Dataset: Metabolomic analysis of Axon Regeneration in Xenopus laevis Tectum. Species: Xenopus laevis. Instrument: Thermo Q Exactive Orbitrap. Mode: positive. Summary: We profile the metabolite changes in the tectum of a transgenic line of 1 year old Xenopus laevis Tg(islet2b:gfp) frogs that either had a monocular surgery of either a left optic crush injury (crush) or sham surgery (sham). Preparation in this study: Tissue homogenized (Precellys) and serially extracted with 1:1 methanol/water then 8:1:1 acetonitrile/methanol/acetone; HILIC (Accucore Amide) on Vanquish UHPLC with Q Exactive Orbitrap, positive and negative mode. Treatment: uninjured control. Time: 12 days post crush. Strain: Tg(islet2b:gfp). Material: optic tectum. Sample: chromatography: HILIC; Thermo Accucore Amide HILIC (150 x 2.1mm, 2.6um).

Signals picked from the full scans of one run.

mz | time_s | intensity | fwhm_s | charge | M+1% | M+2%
465.2597 | 56 | 9.8e4 | 5 | - | - | -
571.4589 | 56 | 9.8e4 | 4 | - | - | -
302.2833 | 56 | 9.8e4 | 8 | - | - | -
366.3202 | 56 | 9.7e4 | 7 | - | - | -
708.5091 | 56 | 9.7e4 | 4 | - | - | -
140.0679 | 56 | 9.5e4 | 5 | - | - | -
500.2990 | 56 | 9.5e4 | 6 | - | - | -
461.2857 | 56 | 9.5e4 | 4 | - | - | -
563.3538 | 56 | 9.4e4 | 4 | - | - | -
220.0896 | 56 | 9.4e4 | 4 | - | - | -
371.2755 | 56 | 9.2e4 | 7 | - | - | -
527.3099 | 56 | 9.0e4 | 4 | - | - | -
431.2755 | 56 | 9.0e4 | 6 | - | - | -
285.3271 | 56 | 8.9e4 | 4 | - | - | -
591.3851 | 56 | 8.7e4 | 4 | - | - | -
195.1222 | 56 | 8.7e4 | 5 | - | - | -
231.1122 | 56 | 8.6e4 | 4 | - | - | -
557.4423 | 56 | 8.5e4 | 8 | - | - | -
554.3154 | 56 | 8.4e4 | 8 | - | - | -
374.3405 | 56 | 8.3e4 | 7 | - | - | -
444.3068 | 56 | 8.2e4 | 9 | - | - | -
549.3380 | 56 | 8.1e4 | 4 | - | - | -
669.4161 | 56 | 8.1e4 | 7 | - | - | -
233.0779 | 56 | 7.9e4 | 7 | - | - | -
101.1075 | 56 | 7.9e4 | 5 | - | - | -
603.3207 | 56 | 7.7e4 | 7 | 1 | 52 | -
763.3770 | 56 | 7.6e4 | 7 | - | - | -
156.0417 | 56 | 7.5e4 | 8 | - | - | -
91.0544 | 56 | 7.5e4 | 8 | - | - | -
339.1514 | 56 | 7.3e4 | 4 | - | - | -
703.3772 | 56 | 7.2e4 | 7 | - | - | -
387.0858 | 56 | 7.2e4 | 8 | - | - | -
439.2209 | 56 | 7.2e4 | 4 | - | - | -
615.4853 | 56 | 7.2e4 | 4 | - | - | -
635.4112 | 56 | 7.2e4 | 6 | - | - | -
299.3049 | 56 | 7.2e4 | 7 | - | - | -
90.9769 | 56 | 7.2e4 | 7 | - | - | -
158.1535 | 56 | 7.1e4 | 7 | - | - | -
271.2735 | 56 | 7.1e4 | 9 | - | - | -
405.2597 | 56 | 7.0e4 | 7 | - | - | -
496.4191 | 56 | 7.0e4 | 4 | - | - | -
243.1827 | 56 | 7.0e4 | 8 | - | - | -
270.3146 | 56 | 6.9e4 | 7 | - | - | -
525.2864 | 56 | 6.9e4 | 8 | - | - | -
228.1952 | 56 | 6.9e4 | 6 | - | - | -
540.4452 | 56 | 6.9e4 | 4 | - | - | -
258.2783 | 56 | 6.8e4 | 4 | - | - | -
445.2912 | 56 | 6.8e4 | 5 | - | - | -
621.3955 | 56 | 6.8e4 | 4 | - | - | -
357.2598 | 56 | 6.7e4 | 4 | - | - | -
209.0737 | 56 | 6.7e4 | 4 | - | - | -
590.4238 | 56 | 6.6e4 | 4 | - | - | -
265.0784 | 56 | 6.5e4 | 4 | - | - | -
221.0736 | 56 | 6.5e4 | 4 | - | - | -
505.3119 | 56 | 6.4e4 | 4 | - | - | -
272.2939 | 56 | 6.4e4 | 10 | - | - | -
240.9664 | 56 | 6.3e4 | 7 | - | - | -
119.1179 | 60 | 2.0e5 | 4 | - | - | -
144.9819 | 60 | 9.4e4 | 4 | - | - | -
203.1749 | 65 | 1.3e6 | 4 | 1 | 9 | -
118.1226 | 65 | 1.2e6 | 4 | 1 | 6 | -
300.3250 | 65 | 1.1e6 | 4 | 1 | 19 | -
430.2421 | 65 | 9.6e5 | 4 | 1 | 22 | 62
393.2846 | 65 | 9.1e5 | 4 | 1 | 20 | -
180.0584 | 65 | 8.7e5 | 7 | 1 | 10 | -
282.3146 | 65 | 8.3e5 | 4 | 1 | 19 | 20
263.0880 | 65 | 8.3e5 | 4 | 1 | 19 | -
279.0924 | 65 | 8.2e5 | 4 | - | - | -
87.1002 | 65 | 7.6e5 | 4 | - | - | -
360.3611 | 65 | 7.6e5 | 4 | 1 | 29 | -
342.3354 | 65 | 6.5e5 | 4 | 1 | 25 | -
353.1441 | 65 | 6.2e5 | 4 | 1 | 31 | -
305.1560 | 65 | 6.1e5 | 4 | 1 | 15 | -
233.2005 | 65 | 5.9e5 | 4 | 1 | 20 | -
460.2677 | 65 | 5.5e5 | 4 | 1 | 25 | -
318.2911 | 65 | 4.9e5 | 4 | 1 | 21 | 32
479.3575 | 65 | 4.9e5 | 4 | 1 | 29 | -
119.1178 | 65 | 4.7e5 | 4 | - | - | -
421.3158 | 65 | 4.7e5 | 4 | 1 | 31 | -
349.1820 | 65 | 4.6e5 | 4 | 1 | 18 | -
597.3378 | 65 | 4.5e5 | 4 | 1 | 28 | -
103.0949 | 65 | 4.5e5 | 4 | - | - | -
95.0606 | 65 | 4.4e5 | 4 | - | - | -
261.1300 | 65 | 4.3e5 | 4 | - | - | -
453.1659 | 65 | 4.2e5 | 4 | 1 | 32 | -
398.2400 | 65 | 4.1e5 | 4 | - | - | -
365.1560 | 65 | 4.0e5 | 4 | - | - | -
631.2988 | 65 | 4.0e5 | 4 | 1 | 32 | 40
526.4296 | 65 | 4.0e5 | 4 | 1 | 31 | -
346.3092 | 65 | 4.0e5 | 4 | 1 | 27 | -
641.3638 | 65 | 3.8e5 | 4 | 1 | 35 | -
443.3327 | 65 | 3.7e5 | 4 | 1 | 13 | -
498.3983 | 65 | 3.7e5 | 4 | 1 | 30 | -
553.3117 | 65 | 3.7e5 | 4 | 1 | 40 | -
409.1819 | 65 | 3.7e5 | 4 | - | - | -
482.4035 | 65 | 3.6e5 | 4 | 1 | 27 | -
132.1017 | 65 | 3.6e5 | 4 | - | - | -
116.1070 | 65 | 3.5e5 | 4 | - | - | -
459.3275 | 65 | 3.5e5 | 4 | 1 | 22 | -
321.1298 | 65 | 3.5e5 | 4 | - | - | -
587.2726 | 65 | 3.5e5 | 4 | - | - | -
393.2080 | 65 | 3.4e5 | 4 | 1 | 18 | -
81.0452 | 65 | 3.3e5 | 5 | - | - | -
483.1637 | 65 | 3.3e5 | 8 | 1 | 34 | -
493.3118 | 65 | 3.3e5 | 4 | 1 | 29 | -
132.0030 | 65 | 3.3e5 | 4 | - | - | -
537.3380 | 65 | 3.3e5 | 4 | 1 | 27 | -
179.0632 | 65 | 3.2e5 | 4 | - | - | -
277.1131 | 65 | 3.2e5 | 4 | 1 | 20 | -
340.3198 | 65 | 3.2e5 | 4 | - | - | -
477.3419 | 65 | 3.1e5 | 4 | 1 | 33 | -
468.3879 | 65 | 3.1e5 | 4 | - | - | -
542.4243 | 65 | 3.1e5 | 4 | 1 | 31 | -
453.2079 | 65 | 3.0e5 | 4 | 1 | 21 | -
675.3248 | 65 | 3.0e5 | 4 | 1 | 37 | -
570.4556 | 65 | 3.0e5 | 4 | 1 | 33 | -
155.1440 | 65 | 3.0e5 | 4 | - | - | -
556.4401 | 65 | 3.0e5 | 4 | - | - | -
123.0790 | 65 | 2.9e5 | 4 | - | - | -
454.3722 | 65 | 2.9e5 | 4 | 1 | 23 | -
438.3774 | 65 | 2.9e5 | 4 | 1 | 19 | -
228.2679 | 65 | 2.9e5 | 4 | - | - | -
685.3901 | 65 | 2.8e5 | 4 | 1 | 34 | -
484.3826 | 65 | 2.8e5 | 4 | 1 | 26 | -
415.3015 | 65 | 2.8e5 | 4 | 1 | 23 | -
217.1040 | 65 | 2.7e5 | 5 | - | - | -
318.2781 | 65 | 2.7e5 | 4 | 1 | 24 | -
118.0862 | 65 | 2.7e5 | 4 | - | - | -
531.3848 | 65 | 2.7e5 | 4 | - | - | -
299.1203 | 65 | 2.7e5 | 4 | 1 | 18 | -
516.2937 | 65 | 2.6e5 | 4 | 1 | 26 | -
429.3172 | 65 | 2.6e5 | 4 | - | - | -
144.9818 | 65 | 2.5e5 | 4 | - | - | -
326.3769 | 65 | 2.5e5 | 4 | - | - | -
528.4089 | 65 | 2.5e5 | 4 | 1 | 23 | -
437.1921 | 65 | 2.5e5 | 4 | - | - | -
581.3640 | 65 | 2.4e5 | 4 | 1 | 31 | -
437.2343 | 65 | 2.3e5 | 4 | - | - | -
547.3587 | 65 | 2.3e5 | 4 | - | - | -
368.3510 | 65 | 2.3e5 | 4 | - | - | -
543.2466 | 65 | 2.3e5 | 4 | - | - | -
296.2938 | 65 | 2.3e5 | 4 | - | - | -
121.0160 | 65 | 2.3e5 | 6 | - | - | -
314.3042 | 65 | 2.3e5 | 4 | - | - | -
600.4660 | 65 | 2.2e5 | 4 | 1 | 37 | -
614.4817 | 65 | 2.2e5 | 4 | 1 | 36 | -
533.3431 | 65 | 2.2e5 | 4 | - | - | -
445.3119 | 65 | 2.2e5 | 4 | - | - | -
503.3327 | 65 | 2.2e5 | 4 | 1 | 32 | -
414.2139 | 65 | 2.2e5 | 5 | - | - | -
153.1382 | 65 | 2.2e5 | 4 | - | - | -
125.1072 | 65 | 2.1e5 | 4 | - | - | -
440.3567 | 65 | 2.1e5 | 4 | - | - | -
519.3275 | 65 | 2.1e5 | 4 | - | - | -
219.0944 | 65 | 2.1e5 | 4 | - | - | -
527.2729 | 65 | 2.1e5 | 4 | 1 | 37 | 38
424.3617 | 65 | 2.1e5 | 4 | 1 | 27 | -
394.3513 | 65 | 2.1e5 | 4 | - | - | -
277.1039 | 65 | 2.1e5 | 4 | - | - | -
591.3846 | 65 | 2.0e5 | 4 | - | - | -
509.2857 | 65 | 2.0e5 | 4 | - | - | -
577.3693 | 65 | 2.0e5 | 4 | - | - | -
312.2885 | 65 | 2.0e5 | 4 | - | - | -
208.1174 | 65 | 2.0e5 | 4 | - | - | -
719.3507 | 65 | 2.0e5 | 4 | 1 | 31 | -
497.2341 | 65 | 2.0e5 | 4 | - | - | -
461.3470 | 65 | 1.9e5 | 4 | - | - | -
270.2782 | 65 | 1.9e5 | 4 | - | - | -
399.2493 | 65 | 1.9e5 | 4 | 1 | 28 | -
489.3170 | 65 | 1.9e5 | 4 | - | - | -
586.4505 | 65 | 1.9e5 | 4 | 1 | 38 | -
410.3461 | 65 | 1.8e5 | 4 | 1 | 12 | -
571.2989 | 65 | 1.8e5 | 4 | 1 | 27 | 34
729.4156 | 65 | 1.8e5 | 4 | - | - | -
625.3900 | 65 | 1.8e5 | 4 | 1 | 34 | -
81.9882 | 65 | 1.8e5 | 7 | - | - | -
399.3066 | 65 | 1.8e5 | 4 | - | - | -
615.3250 | 65 | 1.8e5 | 4 | - | - | -
242.2834 | 65 | 1.8e5 | 4 | - | - | -
563.3537 | 65 | 1.7e5 | 4 | - | - | -
481.2601 | 65 | 1.7e5 | 4 | - | - | -
401.2860 | 65 | 1.7e5 | 4 | - | - | -
575.4110 | 65 | 1.7e5 | 4 | - | - | -
564.3569 | 65 | 1.7e5 | 4 | - | - | -
561.3953 | 65 | 1.7e5 | 4 | - | - | -
141.1382 | 65 | 1.7e5 | 4 | - | - | -
572.4349 | 65 | 1.7e5 | 4 | 1 | 35 | -
659.5810 | 65 | 1.7e5 | 4 | 1 | 42 | -
348.3248 | 65 | 1.7e5 | 4 | - | - | -
518.3092 | 65 | 1.7e5 | 4 | 1 | 32 | -
475.3015 | 65 | 1.6e5 | 4 | - | - | -
100.1123 | 65 | 1.6e5 | 4 | - | - | -
483.2467 | 65 | 1.6e5 | 4 | - | - | -
188.1639 | 65 | 1.6e5 | 4 | - | - | -
101.1075 | 65 | 1.6e5 | 7 | - | - | -
449.2857 | 65 | 1.6e5 | 4 | - | - | -
173.1069 | 65 | 1.6e5 | 4 | - | - | -
635.4109 | 65 | 1.6e5 | 5 | - | - | -
547.3796 | 65 | 1.6e5 | 4 | - | - | -
160.1328 | 65 | 1.6e5 | 4 | - | - | -
541.2601 | 65 | 1.5e5 | 4 | - | - | -
763.3769 | 65 | 1.5e5 | 4 | - | - | -
90.9770 | 65 | 1.5e5 | 4 | - | - | -
489.3380 | 65 | 1.5e5 | 4 | - | - | -
505.3118 | 65 | 1.5e5 | 4 | - | - | -
621.3953 | 65 | 1.5e5 | 4 | - | - | -
356.3147 | 65 | 1.5e5 | 5 | - | - | -
607.3797 | 65 | 1.5e5 | 4 | 1 | 63 | -
549.3378 | 65 | 1.5e5 | 4 | - | - | -
644.4921 | 65 | 1.5e5 | 4 | - | - | -
150.1273 | 65 | 1.5e5 | 4 | - | - | -
121.9743 | 65 | 1.4e5 | 4 | - | - | -
658.5077 | 65 | 1.4e5 | 4 | 1 | 31 | -
630.4765 | 65 | 1.4e5 | 4 | 1 | 40 | -
371.0909 | 65 | 1.3e5 | 4 | - | - | -
313.3201 | 65 | 1.3e5 | 4 | - | - | -
669.4159 | 65 | 1.3e5 | 4 | - | - | -
342.1006 | 65 | 1.3e5 | 4 | - | - | -
461.2856 | 65 | 1.3e5 | 6 | - | - | -
396.3306 | 65 | 1.3e5 | 4 | - | - | -
231.1266 | 65 | 1.2e5 | 4 | - | - | -
414.3351 | 65 | 1.2e5 | 4 | - | - | -
285.2891 | 65 | 1.2e5 | 4 | - | - | -
174.1484 | 65 | 1.2e5 | 4 | - | - | -
273.1662 | 65 | 1.2e5 | 4 | - | - | -
659.3508 | 65 | 1.2e5 | 4 | 1 | 38 | -
366.2909 | 65 | 1.2e5 | 4 | - | - | -
279.0831 | 65 | 1.2e5 | 4 | - | - | -
533.3640 | 65 | 1.2e5 | 4 | - | - | -
148.1328 | 65 | 1.2e5 | 4 | - | - | -
374.3404 | 65 | 1.2e5 | 4 | - | - | -
302.2832 | 65 | 1.2e5 | 6 | - | - | -
616.4609 | 65 | 1.1e5 | 4 | 1 | 17 | -
193.1807 | 65 | 1.1e5 | 5 | - | - | -
231.1121 | 65 | 1.1e5 | 4 | - | - | -
752.5130 | 65 | 1.1e5 | 4 | 1 | 39 | -
371.2755 | 65 | 1.1e5 | 5 | - | - | -
327.0721 | 65 | 1.1e5 | 7 | - | - | -
338.2596 | 65 | 1.1e5 | 4 | - | - | -
589.2695 | 65 | 1.1e5 | 4 | - | - | -
146.9799 | 65 | 1.1e5 | 5 | - | - | -
368.4238 | 65 | 1.1e5 | 5 | - | - | -
459.3065 | 65 | 1.1e5 | 4 | - | - | -
665.4213 | 65 | 1.0e5 | 8 | - | - | -
688.5181 | 65 | 1.0e5 | 4 | - | - | -
111.0917 | 65 | 1.0e5 | 4 | - | - | -
445.2908 | 65 | 1.0e5 | 4 | - | - | -
593.3639 | 65 | 1.0e5 | 5 | - | - | -
679.4369 | 65 | 1.0e5 | 7 | - | - | -
385.2911 | 65 | 1.0e5 | 4 | - | - | -
713.4418 | 65 | 1.0e5 | 4 | - | - | -
619.4369 | 65 | 9.9e4 | 4 | - | - | -
465.2595 | 65 | 9.9e4 | 5 | - | - | -
605.4214 | 65 | 9.8e4 | 4 | - | - | -
387.0858 | 65 | 9.8e4 | 4 | - | - | -
366.3202 | 65 | 9.8e4 | 4 | - | - | -
431.2754 | 65 | 9.8e4 | 7 | - | - | -
285.3270 | 65 | 9.8e4 | 4 | - | - | -
164.0397 | 65 | 9.6e4 | 4 | - | - | -
499.2205 | 65 | 9.5e4 | 4 | - | - | -
489.3600 | 65 | 9.5e4 | 4 | - | - | -
380.3357 | 65 | 9.4e4 | 4 | - | - | -
129.1384 | 65 | 9.4e4 | 4 | - | - | -
651.4059 | 65 | 9.3e4 | 5 | 1 | 60 | -
773.4424 | 65 | 9.2e4 | 7 | - | - | -
301.0743 | 65 | 9.2e4 | 5 | - | - | -
270.3145 | 65 | 8.9e4 | 4 | - | - | -
702.5338 | 65 | 8.8e4 | 4 | 1 | 26 | -
525.2862 | 65 | 8.8e4 | 4 | - | - | -
127.1228 | 65 | 8.6e4 | 4 | - | - | -
513.4176 | 65 | 8.6e4 | 7 | - | - | -
140.0678 | 65 | 8.5e4 | 4 | - | - | -
158.1535 | 65 | 8.5e4 | 4 | - | - | -
233.0778 | 65 | 8.4e4 | 4 | - | - | -
421.2310 | 65 | 8.4e4 | 5 | - | - | -
547.2782 | 65 | 8.4e4 | 7 | - | - | -
202.1795 | 65 | 8.4e4 | 4 | - | - | -
330.3143 | 65 | 8.2e4 | 6 | - | - | -
106.0653 | 65 | 8.2e4 | 6 | - | - | -
703.3769 | 65 | 8.1e4 | 4 | - | - | -
545.2437 | 65 | 8.0e4 | 7 | - | - | -
148.9930 | 65 | 7.9e4 | 4 | - | - | -
91.0543 | 65 | 7.9e4 | 3 | - | - | -
796.5390 | 65 | 7.8e4 | 4 | - | - | -
585.2864 | 65 | 7.8e4 | 6 | - | - | -
500.2990 | 65 | 7.8e4 | 5 | - | - | -
417.2597 | 65 | 7.7e4 | 9 | - | - | -
439.2207 | 65 | 7.7e4 | 5 | - | - | -
660.4870 | 65 | 7.7e4 | 4 | - | - | -
331.2078 | 65 | 7.6e4 | 7 | - | - | -
108.0809 | 65 | 7.5e4 | 6 | - | - | -
136.1118 | 65 | 7.4e4 | 6 | - | - | -
220.0791 | 65 | 7.4e4 | 7 | - | - | -
590.4241 | 65 | 7.4e4 | 4 | - | - | -
680.4781 | 65 | 7.4e4 | 4 | - | - | -
272.2938 | 65 | 7.4e4 | 6 | - | - | -
376.2578 | 65 | 7.3e4 | 4 | - | - | -
277.0819 | 65 | 7.3e4 | 4 | - | - | -
591.4055 | 65 | 7.2e4 | 7 | - | - | -
156.0417 | 65 | 7.2e4 | 5 | - | - | -
674.5029 | 65 | 7.1e4 | 5 | - | - | -
165.1382 | 65 | 7.1e4 | 5 | - | - | -
649.4475 | 65 | 6.9e4 | 4 | - | - | -
209.0737 | 65 | 6.9e4 | 4 | - | - | -
405.2596 | 65 | 6.9e4 | 4 | - | - | -
114.1277 | 65 | 6.9e4 | 4 | - | - | -
240.9662 | 65 | 6.9e4 | 5 | - | - | -
634.4498 | 65 | 6.5e4 | 4 | - | - | -
868.5263 | 65 | 6.5e4 | 4 | - | - | -
130.1588 | 65 | 6.5e4 | 5 | - | - | -
603.3205 | 65 | 6.4e4 | 4 | - | - | -
276.2678 | 65 | 6.4e4 | 7 | - | - | -
146.1172 | 73 | 9.5e5 | 4 | 1 | 7 | -
105.1105 | 73 | 6.6e5 | 4 | - | - | -
88.1125 | 73 | 6.5e5 | 4 | - | - | -
83.0608 | 73 | 5.5e5 | 5 | - | - | -
87.1002 | 73 | 2.0e5 | 4 | - | - | -
95.0607 | 73 | 1.4e5 | 4 | - | - | -
119.1179 | 73 | 1.2e5 | 4 | - | - | -
132.1017 | 73 | 1.2e5 | 4 | - | - | -
103.0949 | 73 | 1.1e5 | 4 | - | - | -
81.0452 | 73 | 9.1e4 | 5 | - | - | -
146.1171 | 81 | 1.3e6 | 4 | 1 | 7 | -
180.0584 | 81 | 1.1e6 | 4 | 1 | 8 | 4
198.0971 | 81 | 1.1e6 | 4 | 1 | 5 | -
113.1073 | 81 | 7.2e5 | 4 | - | - | -
123.0551 | 81 | 6.6e5 | 4 | 1 | 5 | -
261.1299 | 81 | 6.4e5 | 4 | 1 | 11 | -
118.1226 | 81 | 4.8e5 | 4 | - | - | -
217.1040 | 81 | 4.3e5 | 4 | - | - | -
203.1748 | 81 | 3.4e5 | 4 | - | - | -
282.3146 | 81 | 2.7e5 | 4 | - | - | -
321.1298 | 81 | 2.7e5 | 4 | 1 | 14 | -
277.1039 | 81 | 2.3e5 | 4 | - | - | -
195.1221 | 81 | 2.1e5 | 4 | - | - | -
342.3354 | 81 | 2.1e5 | 5 | - | - | -
132.0029 | 81 | 1.7e5 | 4 | - | - | -
220.0896 | 81 | 1.7e5 | 5 | 1 | 11 | -
118.0862 | 81 | 1.6e5 | 4 | - | - | -
119.1178 | 81 | 1.6e5 | 4 | - | - | -
116.1069 | 81 | 1.5e5 | 4 | - | - | -
132.1016 | 81 | 1.4e5 | 4 | - | - | -
155.1440 | 81 | 1.4e5 | 4 | - | - | -
179.0632 | 81 | 1.3e5 | 4 | - | - | -
340.3198 | 81 | 1.2e5 | 5 | - | - | -
284.3385 | 81 | 1.1e5 | 4 | - | - | -
273.1662 | 81 | 9.6e4 | 4 | - | - | -
144.9817 | 81 | 9.4e4 | 4 | - | - | -
233.0778 | 81 | 9.0e4 | 4 | - | - | -
306.1593 | 81 | 9.0e4 | 4 | - | - | -
479.3575 | 81 | 8.5e4 | 4 | - | - | -
398.2400 | 81 | 8.0e4 | 4 | - | - | -
483.2466 | 81 | 7.5e4 | 4 | - | - | -
231.1265 | 81 | 7.3e4 | 4 | - | - | -
160.1327 | 81 | 7.3e4 | 4 | - | - | -
173.1068 | 81 | 7.1e4 | 4 | - | - | -
90.9769 | 81 | 7.0e4 | 5 | - | - | -
134.0790 | 81 | 6.7e4 | 4 | - | - | -
88.1124 | 82 | 4.7e5 | 5 | - | - | -
79.9901 | 82 | 4.5e5 | 4 | - | - | -
87.0920 | 82 | 1.3e5 | 6 | - | - | -
685.3901 | 82 | 8.1e4 | 5 | - | - | -
123.0552 | 89 | 4.4e5 | 5 | - | - | -
132.0030 | 89 | 2.9e5 | 5 | - | - | -
233.0779 | 89 | 2.2e5 | 5 | - | - | -
144.9818 | 89 | 2.0e5 | 5 | - | - | -
121.9743 | 89 | 1.6e5 | 6 | - | - | -
394.3513 | 89 | 1.3e5 | 6 | - | - | -
370.3667 | 89 | 9.3e4 | 5 | - | - | -
429.3175 | 90 | 1.0e5 | 7 | - | - | -
282.3147 | 91 | 1.3e6 | 5 | - | - | -
342.3356 | 91 | 1.1e6 | 5 | 1 | 26 | -
318.2911 | 91 | 1.1e6 | 6 | 1 | 21 | 30
198.0971 | 91 | 1.1e6 | 6 | - | - | -
349.1821 | 91 | 1.1e6 | 5 | 1 | 15 | -
233.2005 | 91 | 1.0e6 | 6 | 1 | 18 | -
95.0606 | 91 | 1.0e6 | 4 | - | - | -
365.1561 | 91 | 9.8e5 | 5 | 1 | 14 | -
353.1441 | 91 | 9.7e5 | 6 | 1 | 24 | -
263.0880 | 91 | 9.5e5 | 6 | 1 | 20 | 3
321.1300 | 91 | 9.5e5 | 6 | 1 | 11 | -
532.3826 | 91 | 9.4e5 | 5 | 1 | 27 | -
133.0758 | 91 | 9.3e5 | 6 | - | - | -
217.1040 | 91 | 9.2e5 | 6 | 1 | 10 | -
476.3049 | 91 | 8.6e5 | 5 | - | - | -
409.1821 | 91 | 8.2e5 | 5 | 1 | 18 | -
103.0949 | 91 | 8.0e5 | 4 | - | - | -
566.3435 | 91 | 7.7e5 | 6 | 1 | 31 | 31
576.4085 | 91 | 7.6e5 | 6 | 1 | 34 | -
610.3695 | 91 | 7.4e5 | 6 | 1 | 34 | 34
620.4347 | 91 | 7.1e5 | 6 | 1 | 36 | -
393.2081 | 91 | 6.9e5 | 5 | 1 | 14 | -
346.3092 | 91 | 6.8e5 | 6 | 1 | 27 | -
654.3956 | 91 | 6.5e5 | 6 | 1 | 38 | 25
488.3564 | 91 | 6.5e5 | 6 | 1 | 34 | -
277.1040 | 91 | 6.3e5 | 5 | - | - | -
340.3199 | 91 | 6.2e5 | 5 | - | - | -
393.2846 | 91 | 5.6e5 | 6 | 1 | 18 | -
453.2081 | 91 | 5.5e5 | 5 | - | - | -
116.1070 | 91 | 5.4e5 | 6 | - | - | -
